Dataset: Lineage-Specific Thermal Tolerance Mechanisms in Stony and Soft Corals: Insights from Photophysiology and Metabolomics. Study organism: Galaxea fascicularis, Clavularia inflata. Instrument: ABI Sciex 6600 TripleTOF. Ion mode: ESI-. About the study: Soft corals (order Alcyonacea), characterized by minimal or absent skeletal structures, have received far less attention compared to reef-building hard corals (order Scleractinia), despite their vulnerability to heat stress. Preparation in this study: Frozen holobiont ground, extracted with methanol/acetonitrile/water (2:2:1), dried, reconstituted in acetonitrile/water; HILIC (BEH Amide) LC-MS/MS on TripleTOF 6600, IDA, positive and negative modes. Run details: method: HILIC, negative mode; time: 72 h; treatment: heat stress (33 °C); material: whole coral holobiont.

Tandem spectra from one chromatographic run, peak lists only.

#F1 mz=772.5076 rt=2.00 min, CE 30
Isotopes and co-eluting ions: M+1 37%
# Tall
772.513
# Short
293.172,325.199,462.293,558.326,590.344,590.376,617.350,617.376,617.416,698.497,698.530,712.532,754.451

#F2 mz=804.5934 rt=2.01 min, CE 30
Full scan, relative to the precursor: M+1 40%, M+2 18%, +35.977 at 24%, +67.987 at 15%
# Tall
730.574
# Short
281.245,466.324,683.492,683.513,684.504,722.544,729.567,742.566,744.555,752.537,752.565,754.570,772.536

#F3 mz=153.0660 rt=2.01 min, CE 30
# Tall
66.001

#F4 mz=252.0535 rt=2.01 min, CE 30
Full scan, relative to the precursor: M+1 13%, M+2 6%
# Tall
61.988
# Medium
94.029
# Short
42.001,62.984,80.964,126.013,136.007,202.015

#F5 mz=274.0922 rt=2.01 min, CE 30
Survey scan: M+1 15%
# Tall
138.056,152.033
# Medium
40.020,66.008,66.035,94.025,109.015,122.026,138.019
# Short
59.016,61.985,65.040,92.018,123.047

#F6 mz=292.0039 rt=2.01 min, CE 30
# Tall
75.010,155.045
# Medium
100.038,103.004,110.025,127.054
# Short
41.998,44.014,57.975,82.028,84.044,87.007,144.009,217.065

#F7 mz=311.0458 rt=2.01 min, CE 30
# Tall
61.987,73.033,137.989,138.052,189.126,228.082,263.113
# Medium
59.015,75.010,112.040,114.049,126.043,128.075,158.029

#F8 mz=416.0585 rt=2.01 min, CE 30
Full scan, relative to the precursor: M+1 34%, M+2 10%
# Tall
61.987,144.012
# Medium
97.971,134.044,182.046,183.046,327.099
# Short
74.010,183.057,184.063

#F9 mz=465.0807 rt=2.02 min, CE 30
# Tall
148.006,196.037,404.264
# Medium
78.961,140.010,197.040,267.261,268.275,376.231,394.259
# Short
70.027,100.007,129.018,152.996

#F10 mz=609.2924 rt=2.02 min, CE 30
# Tall
436.279
# Medium
533.167
# Short
196.040,237.043,465.305,507.173,531.174,565.201

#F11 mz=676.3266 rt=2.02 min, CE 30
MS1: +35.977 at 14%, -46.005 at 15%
# Tall
503.314,564.335,591.332,676.324
# Medium
249.098,436.283,591.364
# Short
141.020,148.007,616.226

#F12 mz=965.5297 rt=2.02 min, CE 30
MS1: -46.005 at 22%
# Tall
591.348,647.335,655.318,905.530
# Medium
415.149

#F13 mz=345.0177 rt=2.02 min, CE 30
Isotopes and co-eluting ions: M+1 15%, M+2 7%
# Tall
79.958,151.025,172.008,247.050
# Medium
157.990,193.040,265.062,345.014
# Short
96.959,150.020,165.040,204.041,219.045,250.041

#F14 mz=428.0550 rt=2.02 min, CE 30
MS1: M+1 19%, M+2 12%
# Tall
237.032
# Medium
61.990,137.985,171.998
# Short
79.953,109.077,117.023,157.079,212.052,255.040,255.242

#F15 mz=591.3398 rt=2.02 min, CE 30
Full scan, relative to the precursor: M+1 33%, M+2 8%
# Tall
564.331,591.343
# Short
375.228,393.238,514.292,532.301

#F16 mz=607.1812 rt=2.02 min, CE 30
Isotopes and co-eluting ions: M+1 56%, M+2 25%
# Tall
531.169
# Medium
564.332
# Short
393.231,503.171,514.301,531.279,535.179,535.213,563.192,580.319,580.346,580.370,591.346,607.180

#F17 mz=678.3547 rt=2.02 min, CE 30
# Tall
478.328,612.374,642.362,642.385
# Medium
505.191,505.344,580.330,642.413
# Short
116.922,413.235,505.253

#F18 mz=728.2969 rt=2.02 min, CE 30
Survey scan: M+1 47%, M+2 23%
# Tall
555.282
# Short
279.240,553.498,555.246,555.326,608.184

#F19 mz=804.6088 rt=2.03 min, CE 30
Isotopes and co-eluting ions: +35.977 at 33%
# Tall
730.572
# Short
281.244,436.272,466.333,683.504,684.514,722.497,727.549,742.568,744.552,745.523,752.559,754.584,804.600

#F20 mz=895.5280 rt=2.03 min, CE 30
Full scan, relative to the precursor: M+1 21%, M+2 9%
# Tall
722.517
# Short
303.230,577.260,621.285,722.574,730.577,821.597

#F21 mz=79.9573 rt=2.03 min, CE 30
# Tall
79.960

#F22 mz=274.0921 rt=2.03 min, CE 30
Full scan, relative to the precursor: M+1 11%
# Tall
138.055,152.035
# Medium
94.028,95.007,109.017,120.009
# Short
41.998,61.989,79.959,92.013,108.044,110.024,124.019,140.025

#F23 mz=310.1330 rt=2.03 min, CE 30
# Tall
112.038,160.045,161.043,175.061,217.067,234.075,235.077
# Medium
65.997,130.045,145.042,165.068,174.054,201.036,219.051

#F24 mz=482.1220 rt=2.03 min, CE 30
# Tall
75.007,172.007,174.051,206.047,234.074,245.044,261.088,277.110
# Medium
157.992,201.068,218.046,233.116,264.085,309.131

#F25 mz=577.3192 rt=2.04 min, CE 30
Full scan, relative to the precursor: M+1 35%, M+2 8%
# Tall
462.296,550.317
# Short
339.079,353.112,436.274,436.293,486.231,490.288,513.237,513.254,531.203,532.309,559.214

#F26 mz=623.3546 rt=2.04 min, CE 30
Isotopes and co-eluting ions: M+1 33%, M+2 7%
# Tall
579.249,596.388
# Medium
61.988,72.993,328.232,330.242,450.282,450.304,502.278,502.312,549.365,596.365,605.328,623.358

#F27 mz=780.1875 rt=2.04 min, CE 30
# Tall
591.334,607.181
# Medium
531.167,728.564,730.577
# Short
157.990,303.237,331.265,369.151,544.194,607.300,609.191,730.541,780.177

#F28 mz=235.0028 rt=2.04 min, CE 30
# Tall
61.990
# Short
66.000,90.024,91.034,112.041,135.018,157.995,163.049,175.067

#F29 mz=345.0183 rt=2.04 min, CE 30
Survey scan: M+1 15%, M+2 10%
# Tall
172.007
# Medium
79.957,151.025,157.991,247.048
# Short
96.959,126.054,138.061,165.043,193.035,205.041,229.082,250.041,265.065

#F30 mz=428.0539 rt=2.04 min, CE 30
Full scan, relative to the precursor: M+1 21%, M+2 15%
# Tall
237.034
# Medium
137.983,255.048
# Short
57.979,61.991,79.959,158.000,172.008,255.230,343.213

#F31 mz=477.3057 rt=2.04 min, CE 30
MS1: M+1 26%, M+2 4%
# Tall
450.296
# Medium
395.251
# Short
78.958,148.010,283.269,284.258,377.155,377.244

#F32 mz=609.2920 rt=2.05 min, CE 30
# Tall
436.280
# Medium
533.163
# Short
438.107,492.295,533.133,533.202,565.188,565.208,582.370

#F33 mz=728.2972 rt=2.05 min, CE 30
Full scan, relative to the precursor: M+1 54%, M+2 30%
# Tall
555.280
# Short
553.503

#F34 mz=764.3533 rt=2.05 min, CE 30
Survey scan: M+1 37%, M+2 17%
# Tall
591.341
# Short
301.227,540.288,564.325,591.406,690.450,690.477,690.507,744.476

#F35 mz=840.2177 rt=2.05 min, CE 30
# Tall
607.184,667.207
# Medium
766.527,766.559,780.584
# Short
279.071,303.237,531.159,531.174,667.363,716.485,766.595,780.624,790.535

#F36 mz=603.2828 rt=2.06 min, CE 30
# Tall
603.280
# Medium
488.305,576.327
# Short
111.020,172.008,253.091,255.041,289.174,307.195,345.025,483.304,504.312,558.279,559.226

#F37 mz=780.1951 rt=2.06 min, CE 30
# Tall
591.343,607.183
# Medium
157.989,303.231,531.165
# Short
261.031,331.261,444.242,444.747,465.321,503.173,564.326,607.151,609.184

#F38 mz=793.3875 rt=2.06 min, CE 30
# Tall
608.186,719.351
# Medium
532.169,546.344,564.196,620.415,620.442,719.518,719.544
# Short
546.317,620.382,672.454,674.289,752.548

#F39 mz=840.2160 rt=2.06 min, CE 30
# Tall
667.204
# Medium
607.176,766.571
# Short
279.048,303.222,531.161,563.204,607.150,766.515,766.542,780.169,780.518,780.586,790.547

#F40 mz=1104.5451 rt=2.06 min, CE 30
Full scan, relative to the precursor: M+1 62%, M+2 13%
# Tall
655.327,931.543
# Medium
174.022,379.131,430.199,673.334,766.544
# Short
309.108,397.134,667.218,750.532,931.507,931.586,1044.622

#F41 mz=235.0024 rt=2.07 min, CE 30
# Tall
61.989
# Short
65.999,79.957,90.022,112.039,157.990,163.051

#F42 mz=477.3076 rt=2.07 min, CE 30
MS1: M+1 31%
# Tall
450.298
# Medium
395.254
# Short
78.959,283.267,284.267,377.246

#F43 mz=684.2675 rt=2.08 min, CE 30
# Tall
577.242
# Short
61.988,481.430,513.247,558.275,575.399,577.363,621.253,657.353,684.269

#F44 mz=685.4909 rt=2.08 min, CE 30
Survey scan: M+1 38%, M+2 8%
# Tall
685.493
# Short
61.988,481.422,482.445,577.241,578.244,622.281,683.314

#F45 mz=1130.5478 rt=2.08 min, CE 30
# Tall
957.557
# Medium
174.024,430.205,681.339,699.387
# Short
172.005,275.203,379.126,655.328,681.373,685.492,699.336,957.439,957.632

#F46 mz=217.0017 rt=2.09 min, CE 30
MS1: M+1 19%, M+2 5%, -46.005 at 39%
# Tall
59.015
# Short
79.959,116.931,137.023,156.989

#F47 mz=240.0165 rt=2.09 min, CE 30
# Tall
61.988,97.031,124.036,139.034,196.063
# Medium
40.019,59.014,72.991,80.971,136.992,180.067
# Short
87.010,97.020,129.016

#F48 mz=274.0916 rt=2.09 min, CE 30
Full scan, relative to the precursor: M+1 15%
# Tall
109.024,138.057,152.035
# Medium
42.000,61.989,92.012,94.031,138.018,154.057
# Short
40.019,79.957,95.011,110.031,211.063

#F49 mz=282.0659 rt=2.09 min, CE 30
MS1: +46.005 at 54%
# Tall
61.987,124.006,205.023
# Medium
79.955

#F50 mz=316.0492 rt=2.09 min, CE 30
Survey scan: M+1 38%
# Tall
79.958,172.006
# Medium
157.992
# Short
57.974,59.018,72.994

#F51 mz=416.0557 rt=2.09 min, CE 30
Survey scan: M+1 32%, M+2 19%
# Tall
97.971,144.011
# Medium
61.988,181.033,183.054,234.081,243.007
# Short
41.998,98.026,134.043,143.009,166.016,300.083

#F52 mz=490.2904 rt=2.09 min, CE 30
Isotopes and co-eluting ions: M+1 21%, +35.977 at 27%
# Tall
490.290
# Medium
419.257
# Short
59.014,78.957,78.965,112.037,149.005,152.991,168.009,224.034,401.246

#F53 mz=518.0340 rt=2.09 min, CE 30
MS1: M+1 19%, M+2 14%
# Tall
345.019
# Medium
172.005,436.294
# Short
99.006,157.988,158.005,182.040,227.086,265.064,345.048,436.273

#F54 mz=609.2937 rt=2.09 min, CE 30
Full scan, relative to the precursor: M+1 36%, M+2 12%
# Tall
436.283
# Medium
533.165
# Short
140.011,565.174

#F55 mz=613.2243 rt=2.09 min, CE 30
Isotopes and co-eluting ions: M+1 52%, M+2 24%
# Tall
613.229
# Short
152.994,461.215,537.218,555.275,581.200

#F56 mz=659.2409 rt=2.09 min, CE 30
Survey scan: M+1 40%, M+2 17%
# Tall
577.246
# Medium
579.249
# Short
513.249,621.277

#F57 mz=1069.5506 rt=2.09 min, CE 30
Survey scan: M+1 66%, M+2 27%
# Tall
1069.559
# Short
1009.572,1066.183

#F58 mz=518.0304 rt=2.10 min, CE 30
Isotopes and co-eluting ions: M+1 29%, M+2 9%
# Tall
345.018
# Medium
157.992,172.007
# Short
79.958,148.009,265.067,345.051,436.272

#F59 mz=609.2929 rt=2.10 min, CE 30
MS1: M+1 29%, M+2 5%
# Tall
436.282
# Medium
533.168
# Short
196.036,255.038,532.176

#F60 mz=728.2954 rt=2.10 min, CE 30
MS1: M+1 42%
# Tall
555.284

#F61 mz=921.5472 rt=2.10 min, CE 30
# Tall
748.521,921.561
# Short
303.235,747.519,748.604,847.458,847.601,903.492,903.557,903.593

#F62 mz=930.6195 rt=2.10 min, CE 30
# Tall
856.568
# Medium
327.227,930.618
# Short
274.184,283.235,327.245,397.116,397.136,398.150,656.328,673.349,674.311,674.360,921.562

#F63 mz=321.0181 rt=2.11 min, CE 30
# Tall
70.032
# Medium
112.047,148.003,148.014
# Short
59.015,120.013

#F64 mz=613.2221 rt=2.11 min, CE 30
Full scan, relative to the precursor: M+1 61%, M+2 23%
# Tall
613.228
# Medium
537.209
# Short
87.006,464.323,555.286,581.177,581.212,586.302

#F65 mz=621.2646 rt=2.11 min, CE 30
# Tall
577.244
# Medium
328.236,594.375
# Short
283.247,284.244,327.231,423.276,486.229,513.246,544.331,546.341,547.343,562.354

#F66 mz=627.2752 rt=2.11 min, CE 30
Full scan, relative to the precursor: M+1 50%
# Tall
627.283
# Short
112.047,148.004,201.072,279.059,284.254,328.226,436.290,533.174,546.346,552.301,553.293,553.320,609.180

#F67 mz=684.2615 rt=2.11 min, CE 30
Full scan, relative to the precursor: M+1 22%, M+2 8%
# Tall
577.238
# Short
61.990,481.420,486.207,575.419,580.247,621.271,657.355,684.268

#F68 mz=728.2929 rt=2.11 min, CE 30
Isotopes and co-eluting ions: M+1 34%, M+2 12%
# Tall
555.282

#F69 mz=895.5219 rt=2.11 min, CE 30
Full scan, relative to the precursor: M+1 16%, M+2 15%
# Tall
722.512
# Short
303.230,621.280,722.578,770.188,821.585,821.623,835.524,895.513

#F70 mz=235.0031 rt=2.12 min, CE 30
# Tall
61.989
# Short
65.999,79.960,81.953,89.014,90.022,91.031,112.040,157.990,163.052

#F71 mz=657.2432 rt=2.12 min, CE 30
# Tall
577.246
# Short
621.269,657.248

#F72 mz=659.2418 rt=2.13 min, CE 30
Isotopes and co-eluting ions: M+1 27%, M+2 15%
# Tall
577.247
# Medium
579.244
# Short
513.224,578.229,621.257,632.269,659.239

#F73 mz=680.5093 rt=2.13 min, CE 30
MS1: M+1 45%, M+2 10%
# Tall
653.502
# Medium
680.509
# Short
653.308,653.573

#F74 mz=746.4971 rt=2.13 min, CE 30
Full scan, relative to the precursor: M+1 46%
# Tall
722.513
# Medium
301.213,436.279
# Short
303.224,303.241,327.234,722.576,744.126

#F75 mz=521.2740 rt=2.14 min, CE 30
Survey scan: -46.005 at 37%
# Tall
293.247
# Short
61.987,152.994,153.030,220.024,227.030,271.146,309.283,436.282,459.273,463.283,464.314

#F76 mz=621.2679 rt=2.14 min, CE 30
# Tall
577.246
# Medium
594.378
# Short
284.244,327.233,328.235,390.188,486.222,513.244,544.338,547.348,562.346

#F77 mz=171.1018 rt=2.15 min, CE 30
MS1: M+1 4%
# Tall
96.962

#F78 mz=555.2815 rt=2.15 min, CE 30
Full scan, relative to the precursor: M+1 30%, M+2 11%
# Tall
555.286
# Short
225.008

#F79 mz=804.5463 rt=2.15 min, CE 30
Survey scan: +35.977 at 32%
# Tall
730.572,752.553
# Medium
303.228,722.498,754.560,791.569,804.539
# Short
327.249,716.451,730.611,742.593,754.595,772.488,791.596

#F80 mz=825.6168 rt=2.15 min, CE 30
# Tall
751.549
# Short
301.212,302.220,750.533,751.606

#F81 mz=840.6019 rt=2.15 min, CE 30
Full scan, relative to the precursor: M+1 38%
# Tall
766.545
# Medium
766.581,780.600,840.611
# Short
279.064,303.225,303.238,531.182,607.187,751.536,751.554,780.558,790.539,790.567

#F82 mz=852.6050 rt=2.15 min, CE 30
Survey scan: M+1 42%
# Tall
778.576
# Short
790.560

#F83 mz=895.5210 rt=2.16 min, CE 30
# Tall
722.514
# Short
303.233,577.237,577.257,720.510,722.557,734.946,778.581,821.581,852.611

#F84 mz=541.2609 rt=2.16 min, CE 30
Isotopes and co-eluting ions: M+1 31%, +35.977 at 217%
# Tall
253.094,305.178
# Medium
148.014,243.174,541.257
# Short
61.989,179.057,225.179,287.165

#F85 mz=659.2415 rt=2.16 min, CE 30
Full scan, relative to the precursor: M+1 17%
# Tall
577.244
# Medium
579.240
# Short
486.220,577.273,578.235,621.276,632.349,659.238

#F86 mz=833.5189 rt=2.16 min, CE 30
# Tall
748.530,781.587,833.521
# Medium
712.545,751.565,758.623,759.562,759.587,759.615,759.630,776.544,781.615,783.612,789.554

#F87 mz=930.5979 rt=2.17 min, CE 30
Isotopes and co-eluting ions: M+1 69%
# Tall
856.578
# Medium
327.229
# Short
218.106,283.241,397.127,546.345,673.357,674.346,750.532,811.496,811.531,856.639,856.834,871.542

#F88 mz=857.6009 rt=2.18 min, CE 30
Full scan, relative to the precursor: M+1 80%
# Tall
780.590,783.606,795.610
# Medium
736.530,737.565,783.552,807.595,857.599
# Short
61.988,709.522,735.542,813.534,854.606,854.649

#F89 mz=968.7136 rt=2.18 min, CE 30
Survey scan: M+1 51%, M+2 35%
# Tall
894.678
# Medium
409.311,968.714
# Short
502.373,752.535,804.608,848.596,849.628,878.620,894.620

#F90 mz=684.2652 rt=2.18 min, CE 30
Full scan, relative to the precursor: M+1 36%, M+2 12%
# Tall
577.247
# Short
61.989,513.237,621.256,684.268

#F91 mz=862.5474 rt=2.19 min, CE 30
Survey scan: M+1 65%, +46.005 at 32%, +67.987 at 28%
# Tall
862.547
# Short
327.229,552.308,740.504,750.539,752.556,752.616,766.588,778.563,778.593,788.512,788.531,802.521,812.518
